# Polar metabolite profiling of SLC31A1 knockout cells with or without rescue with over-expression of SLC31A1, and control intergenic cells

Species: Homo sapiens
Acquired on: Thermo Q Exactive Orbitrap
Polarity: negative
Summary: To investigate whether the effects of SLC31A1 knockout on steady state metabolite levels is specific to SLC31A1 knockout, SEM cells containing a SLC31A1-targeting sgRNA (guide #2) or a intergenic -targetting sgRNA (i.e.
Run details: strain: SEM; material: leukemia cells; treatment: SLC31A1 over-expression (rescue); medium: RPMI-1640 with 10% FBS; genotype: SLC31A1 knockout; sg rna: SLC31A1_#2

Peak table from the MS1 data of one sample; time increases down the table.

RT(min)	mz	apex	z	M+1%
11.83	88.988	1.4e6	-	-
11.83	157.014	9.7e5	-	-
11.83	438.948	8.0e5	1	22
11.83	363.938	6.9e5	1	10
11.83	220.993	5.9e5	-	-
11.83	113.024	4.8e5	-	-
11.83	137.036	4.1e5	-	-
11.83	113.005	2.5e5	-	-
11.86	186.934	1.2e6	-	-
11.86	321.027	5.5e5	-	-
11.86	393.948	4.9e5	-	-
11.86	166.975	4.3e5	-	-
11.86	140.981	4.0e5	-	-
11.86	127.004	3.5e5	-	-
11.86	142.944	3.1e5	-	-
11.86	340.982	3.0e5	-	-
11.86	437.952	2.7e5	-	-
11.86	336.951	2.5e5	-	-
11.88	425.039	1.8e6	1	15
11.88	394.032	1.4e6	-	-
11.88	424.042	3.6e5	-	-
11.88	100.988	2.4e6	-	-
11.88	293.032	8.4e5	-	-
11.88	303.917	7.2e5	-	-
11.88	351.019	4.2e5	-	-
11.88	143.015	4.1e5	-	-
11.88	292.036	3.0e5	-	-
11.88	411.039	2.9e5	-	-
11.88	370.993	2.8e5	-	-
11.88	183.005	2.7e5	-	-
11.88	667.065	2.6e5	-	-
11.91	323.043	7.5e5	-	-
11.91	241.916	7.1e5	-	-
11.91	175.005	7.0e5	-	-
11.91	381.029	4.1e5	-	-
11.91	427.054	4.0e5	-	-
11.91	452.083	3.7e5	-	-
11.91	232.010	3.5e5	-	-
11.91	322.046	2.6e5	-	-
11.91	305.570	2.6e5	-	-
11.91	170.994	2.6e5	-	-
11.93	396.047	1.5e6	-	-
11.94	198.934	1.6e6	-	-
11.94	304.996	1.2e6	1	9
11.94	333.927	8.9e5	-	-
11.94	614.149	6.3e5	-	-
11.94	245.994	6.2e5	-	-
11.94	613.141	5.4e5	-	-
11.94	290.997	4.9e5	-	-
11.94	161.026	4.6e5	-	-
11.94	633.128	4.1e5	-	-
11.94	358.938	3.2e5	-	-
11.94	174.009	2.7e5	-	-
11.94	306.571	2.5e5	-	-
11.96	246.990	2.6e6	1	6
11.96	280.961	7.0e5	-	-
11.96	617.153	6.5e5	1	26
11.96	588.076	5.3e5	-	-
11.96	100.934	2.6e6	-	-
11.96	305.069	1.7e6	-	-
11.96	205.016	1.6e6	-	-
11.96	388.949	6.2e5	1	13
11.96	158.009	4.6e5	-	-
11.96	203.000	4.4e5	-	-
11.96	349.022	3.6e5	-	-
11.96	245.011	3.1e5	-	-
11.96	244.895	2.8e5	-	-
11.98	612.148	1.1e6	-	-
11.98	232.015	1.1e6	-	-
11.99	110.970	1.4e6	-	-
11.99	88.991	1.1e6	-	-
11.99	310.971	9.7e5	1	10
11.99	263.022	9.6e5	1	8
11.99	99.926	8.2e5	-	-
11.99	128.968	8.0e5	-	-
11.99	215.000	4.5e5	-	-
11.99	292.960	4.3e5	-	-
11.99	88.984	4.2e5	-	-
11.99	261.006	4.1e5	-	-
11.99	204.020	4.0e5	-	-
11.99	228.944	4.0e5	-	-
11.99	263.950	3.9e5	-	-
11.99	410.986	2.8e5	-	-
11.99	156.916	2.7e5	-	-
11.99	262.025	2.5e5	-	-
12.02	204.980	2.8e6	-	-
12.02	376.894	2.4e6	1	15
12.02	155.916	1.7e6	-	-
12.02	299.916	1.5e6	1	27
12.02	264.946	1.2e6	-	-
12.02	192.962	1.1e6	-	-
12.02	300.914	1.1e6	-	-
12.02	131.999	9.9e5	-	-
12.02	200.965	9.1e5	-	-
12.02	203.983	6.9e5	-	-
12.02	114.984	6.1e5	-	-
12.02	510.957	5.6e5	-	-
12.02	173.926	4.0e5	-	-
12.02	202.941	3.9e5	-	-
12.02	101.934	3.9e5	-	-
